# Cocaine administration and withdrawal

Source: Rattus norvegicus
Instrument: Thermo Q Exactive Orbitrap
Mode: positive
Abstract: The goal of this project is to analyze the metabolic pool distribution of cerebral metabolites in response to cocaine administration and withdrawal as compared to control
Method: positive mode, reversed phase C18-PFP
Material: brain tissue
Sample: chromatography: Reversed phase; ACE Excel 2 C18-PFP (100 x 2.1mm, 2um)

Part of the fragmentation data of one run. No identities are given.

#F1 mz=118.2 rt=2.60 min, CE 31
72.2 100

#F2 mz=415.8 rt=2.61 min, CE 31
407.6 25
406.1 20
399.1 56
398.2 100
397.1 55
393.7 11
386.6 12
381.2 14
372.2 11
358.3 9
357.1 33
356.1 93
355.4 33
343.2 10
340.1 15
338.3 13
327.0 22
265.0 12

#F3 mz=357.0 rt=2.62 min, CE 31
340.2 100

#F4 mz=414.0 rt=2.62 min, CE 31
405.1 8
403.8 7
397.0 22
396.2 43
395.4 41
385.2 17
383.2 10
370.3 14
368.4 19
367.2 14
355.1 100
342.3 12
340.0 20
328.2 10
327.4 7
280.3 8
249.1 20
156.2 7

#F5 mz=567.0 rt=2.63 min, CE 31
559.0 1
558.0 9
553.5 2
552.6 1
515.9 18
513.4 1
511.6 100
510.9 1
507.2 2
484.5 2
481.3 2
443.4 2
430.0 1
333.1 5
205.0 7
178.2 1
177.0 7

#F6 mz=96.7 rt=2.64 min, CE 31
79.2 50
69.1 100
68.4 10
67.3 4
55.3 28

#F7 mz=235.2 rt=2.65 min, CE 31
87.2 4
86.1 100

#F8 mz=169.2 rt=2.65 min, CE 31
152.1 2
151.1 100
150.1 35

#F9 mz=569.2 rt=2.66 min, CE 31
558.3 6
557.1 23
556.2 5
551.6 4
547.5 4
546.3 6
545.7 5
539.5 4
535.8 8
528.6 4
516.9 10
510.8 13
501.7 6
447.4 7
405.4 4
224.2 11
223.1 100
185.1 4

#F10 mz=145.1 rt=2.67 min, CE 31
127.0 45
103.1 5
99.2 3
86.2 6
85.1 100

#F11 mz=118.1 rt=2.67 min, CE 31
72.1 100

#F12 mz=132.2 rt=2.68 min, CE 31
114.1 1
113.1 1
103.1 1
86.1 100

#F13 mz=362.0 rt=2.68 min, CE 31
344.1 100

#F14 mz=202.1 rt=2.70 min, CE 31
185.0 9
183.9 3
157.1 6
156.1 100
155.1 27
154.1 5

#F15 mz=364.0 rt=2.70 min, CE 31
346.1 100
345.1 50

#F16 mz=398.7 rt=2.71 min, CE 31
383.5 28
382.3 63
381.3 39
380.3 64
379.4 78
370.3 40
369.5 28
354.2 29
352.5 100
341.5 63
339.3 34
328.3 37
308.3 29
307.4 26
245.8 25
244.1 31
217.3 26
199.9 45

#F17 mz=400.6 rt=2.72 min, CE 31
383.3 10
382.5 5
381.3 7
371.3 3
355.4 6
353.1 4
343.5 3
342.1 4
341.2 7
330.3 3
328.2 3
316.4 6
314.2 4
202.1 77
201.1 26
200.1 100
156.1 9
154.1 14

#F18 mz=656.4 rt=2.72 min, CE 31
647.4 13
645.3 40
644.6 100
643.0 10
639.1 6
636.7 6
632.8 3
630.0 5
627.7 4
623.9 4
623.2 6
595.5 32
591.1 9
586.6 4
569.3 5
563.3 6
416.2 4
245.0 6

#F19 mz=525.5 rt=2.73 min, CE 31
515.8 18
514.8 31
512.9 4
511.6 78
510.9 4
504.4 4
500.3 4
498.7 5
484.9 4
483.9 100
476.6 9
427.4 8
416.1 4
359.2 4
319.3 6
245.0 27
217.2 11
156.2 4

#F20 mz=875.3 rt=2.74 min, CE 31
863.1 99
857.3 16
853.2 25
837.2 22
836.5 69
830.6 56
829.2 29
825.7 15
823.7 53
823.0 100
817.3 33
794.3 17
793.5 60
755.7 22
720.5 27
691.2 18
674.3 25
664.1 68

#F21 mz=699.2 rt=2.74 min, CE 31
690.2 6
687.5 32
684.2 7
682.3 11
681.6 44
675.7 5
674.3 16
669.7 8
664.7 5
663.9 9
657.2 9
656.4 43
652.0 18
645.5 13
644.8 100
623.4 12
569.3 20
529.2 5

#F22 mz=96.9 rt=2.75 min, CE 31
82.5 10
81.2 3
79.2 100
69.2 62
68.4 31
66.9 4
56.3 7
55.1 23

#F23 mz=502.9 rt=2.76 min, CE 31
494.0 7
489.8 2
488.7 3
485.1 2
484.0 9
469.9 2
451.9 85
451.3 2
449.4 4
447.5 100
334.2 2
333.2 11
225.1 2
222.0 3
205.9 3
205.0 27
178.2 3
177.2 25

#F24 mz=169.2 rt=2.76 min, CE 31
152.1 2
151.1 100
150.1 58
141.2 2

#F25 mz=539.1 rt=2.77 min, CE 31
377.2 100

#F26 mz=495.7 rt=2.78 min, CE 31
487.0 41
486.4 4
478.5 3
477.6 7
454.8 4
450.4 6
449.3 5
440.7 3
437.5 4
426.9 5
304.8 6
277.3 13
276.1 100
260.1 5
259.1 41
242.2 9
165.2 14
156.2 5

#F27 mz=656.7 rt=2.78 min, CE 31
647.5 16
646.5 8
644.8 100
643.5 11
642.7 3
638.0 8
637.0 5
630.6 3
628.5 4
623.2 9
595.5 20
591.2 3
564.3 11
563.6 12
546.2 5
416.1 4
276.1 5
245.1 5

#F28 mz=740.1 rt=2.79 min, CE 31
731.0 8
724.0 10
720.8 8
692.3 8
687.3 32
682.4 11
681.6 51
675.5 11
674.3 100
669.8 34
665.4 10
664.2 14
645.3 31
644.6 85
578.0 12
569.2 11
263.0 22
235.3 26

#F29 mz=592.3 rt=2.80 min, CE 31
581.5 9
577.7 6
569.1 6
567.0 14
515.6 6
512.8 17
511.7 43
504.1 10
484.9 7
483.9 100
449.4 10
448.6 13
434.8 6
426.5 8
425.8 8
334.2 7
263.0 29
235.2 26

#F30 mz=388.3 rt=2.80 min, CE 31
371.2 100

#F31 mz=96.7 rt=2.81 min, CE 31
97.1 4
79.1 84
69.0 100
68.0 10
67.3 3
55.2 30

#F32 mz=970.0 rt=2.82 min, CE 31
959.6 22
957.5 22
954.3 25
947.9 14
947.2 37
945.1 19
944.1 100
943.5 39
940.5 69
939.7 15
937.9 23
936.7 27
930.3 33
929.5 63
926.0 40
916.9 23
896.8 19
893.4 17

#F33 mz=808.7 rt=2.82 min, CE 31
798.0 17
796.8 19
795.6 17
794.7 21
790.5 11
789.4 21
786.9 100
783.9 22
782.9 9
782.1 12
781.2 9
778.9 13
777.3 10
776.3 11
775.5 17
774.7 15
772.4 10
767.5 9

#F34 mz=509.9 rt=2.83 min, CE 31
501.0 18
497.0 2
495.9 4
495.2 3
493.4 11
487.9 2
469.9 4
460.2 2
458.7 91
455.6 4
454.5 100
450.1 8
449.3 7
350.3 3
333.2 16
225.3 2
205.0 29
177.1 31

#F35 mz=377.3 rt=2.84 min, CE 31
360.3 3
359.2 13
244.1 11
243.1 100

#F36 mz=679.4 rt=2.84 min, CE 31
668.6 4
667.6 20
663.9 3
661.4 4
633.5 12
611.4 16
607.1 4
606.3 18
605.5 100
600.3 5
599.5 11
568.8 26
562.6 3
549.9 9
541.0 3
437.4 4
333.2 9
205.0 5

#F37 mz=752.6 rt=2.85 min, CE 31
744.0 44
739.2 54
737.8 30
735.3 56
734.2 75
733.2 49
730.5 34
720.6 74
697.9 32
695.1 100
691.5 32
690.7 32
670.0 43
667.1 27
662.0 44
658.0 35
648.8 35
639.4 61

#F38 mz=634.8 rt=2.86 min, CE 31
625.9 19
623.3 13
610.8 10
610.0 13
603.6 17
601.8 23
600.7 11
596.9 11
596.1 71
592.4 35
587.9 23
569.0 19
559.4 100
553.3 25
536.2 10
529.2 19
483.9 30
415.1 13

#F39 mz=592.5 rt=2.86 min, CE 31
584.3 4
583.4 50
579.2 28
578.6 6
564.1 4
563.4 8
559.4 100
553.9 6
553.1 5
536.0 4
531.4 32
528.2 4
527.0 8
483.7 8
416.2 6
359.1 5
245.0 21
217.2 6

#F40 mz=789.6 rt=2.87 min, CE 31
778.5 27
777.7 100
771.8 18
760.5 12
751.1 31
745.5 24
744.8 26
743.8 30
738.8 13
725.2 19
708.2 59
702.2 31
691.2 29
674.3 28
563.2 19
535.6 16
528.2 15
527.2 17

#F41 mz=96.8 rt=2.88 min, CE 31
79.1 52
78.3 6
69.1 100
67.8 6
55.1 29

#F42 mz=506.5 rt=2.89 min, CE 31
498.2 1
497.5 7
495.0 9
493.4 2
492.5 4
488.3 7
455.3 100
452.2 2
451.0 74
449.3 4
446.1 1
350.3 2
334.2 2
333.1 15
206.1 2
205.0 20
178.2 4
177.1 21

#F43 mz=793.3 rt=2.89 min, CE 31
774.2 11
768.1 14
755.8 100
755.1 19
750.0 10
740.2 48
739.6 40
736.5 27
735.8 11
687.5 21
681.8 33
664.6 11
644.9 90
547.2 17
476.2 16
448.4 11
431.2 10
377.2 39

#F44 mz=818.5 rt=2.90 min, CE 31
798.7 8
794.3 8
793.4 52
769.5 7
768.5 100
763.9 21
763.0 8
755.5 36
736.4 8
687.3 7
681.6 14
645.3 15
644.6 32
630.3 12
577.3 9
560.2 8
559.2 13
478.3 11

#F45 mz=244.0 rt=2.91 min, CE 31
226.9 10
199.0 7
198.0 100

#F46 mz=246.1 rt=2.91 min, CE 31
228.9 10
227.9 1
201.0 6
200.0 100
199.2 12
198.1 2

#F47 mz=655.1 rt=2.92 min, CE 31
644.9 100
644.1 6
631.3 4
630.2 4
623.3 5
614.8 9
611.5 5
595.4 8
577.1 7
569.6 4
567.1 4
560.1 4
559.2 5
552.8 4
511.5 5
483.9 11
478.2 4
377.3 3

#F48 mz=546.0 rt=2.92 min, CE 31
536.1 56
535.5 12
532.7 29
525.4 29
522.0 52
515.8 87
511.5 69
509.6 11
502.3 16
498.9 18
483.9 100
478.2 12
476.6 42
453.8 10
446.7 12
442.4 17
201.1 16
173.2 11

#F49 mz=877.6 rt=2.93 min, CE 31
863.2 38
852.8 18
840.8 20
832.7 30
830.8 42
824.8 29
801.7 16
792.4 24
791.7 52
726.4 100
717.4 29
716.7 21
699.0 20
693.4 45
684.0 15
666.7 15
665.6 37
518.1 32

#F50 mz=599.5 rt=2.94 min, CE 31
590.5 30
586.2 47
581.7 3
568.7 100
566.5 4
564.3 4
563.0 12
546.3 6
545.2 3
538.9 13
538.2 13
533.9 5
493.1 5
416.2 6
359.2 3
341.0 6
245.1 17
217.1 9

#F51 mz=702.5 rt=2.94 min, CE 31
693.3 12
687.5 6
686.7 5
684.1 14
682.7 16
682.0 7
679.1 11
667.2 6
666.2 44
665.4 100
664.5 16
649.4 8
605.2 6
600.1 10
567.6 5
518.0 12
495.0 7
445.3 5

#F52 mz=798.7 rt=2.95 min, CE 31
787.7 49
786.9 100
774.9 22
760.4 35
755.0 33
754.1 43
753.0 33
739.6 17
717.7 64
717.0 24
711.5 35
691.3 25
675.2 17
674.3 20
673.5 25
606.3 18
563.2 17
549.9 18

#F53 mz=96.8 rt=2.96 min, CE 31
80.0 4
79.2 73
69.1 100
68.2 4
55.0 70

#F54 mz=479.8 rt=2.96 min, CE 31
469.3 11
459.0 7
454.4 15
449.1 5
426.8 100
416.1 8
347.3 4
346.7 18
346.1 49
337.9 20
337.2 11
332.3 5
323.5 4
319.7 5
290.7 4
268.2 11
259.6 6
245.0 9

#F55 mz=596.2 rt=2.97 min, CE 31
587.6 7
586.8 37
582.7 35
568.4 4
564.0 100
563.0 12
559.0 3
557.9 11
546.2 5
535.6 5
534.8 17
530.2 8
518.2 4
488.6 6
416.2 5
359.1 3
245.1 17
217.1 9

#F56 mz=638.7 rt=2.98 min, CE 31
630.1 12
629.4 20
625.3 16
613.6 12
609.2 15
606.7 23
600.9 65
595.9 34
594.7 10
592.1 11
591.3 26
586.7 18
569.2 9
564.0 100
558.3 12
529.3 14
488.9 11
415.2 9

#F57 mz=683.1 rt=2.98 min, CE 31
673.7 24
670.9 11
660.7 23
642.0 20
617.3 62
613.1 20
612.4 12
611.3 24
606.7 13
605.8 60
599.7 12
578.3 14
568.7 100
563.4 12
562.4 12
449.1 13
263.0 35
235.2 44

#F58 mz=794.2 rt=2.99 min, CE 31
782.8 74
782.1 100
776.6 31
767.7 30
756.3 16
755.7 31
750.0 34
749.2 34
742.1 16
732.3 24
712.9 77
707.5 33
706.6 26
691.3 28
674.4 39
563.2 18
542.8 17
518.0 18

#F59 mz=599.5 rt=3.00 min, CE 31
590.3 32
586.8 9
586.1 24
584.6 6
570.4 4
569.5 13
568.6 100
563.0 11
550.1 5
546.2 5
538.4 26
533.7 6
513.3 6
493.1 5
416.2 6
245.1 14
244.2 3
217.0 6

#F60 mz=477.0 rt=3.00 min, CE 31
466.6 8
461.2 3
455.4 8
450.9 17
449.3 4
423.3 100
418.8 3
416.1 10
346.8 13
346.1 55
338.4 7
337.6 15
332.3 4
328.8 4
282.2 5
268.1 11
259.4 8
245.2 8
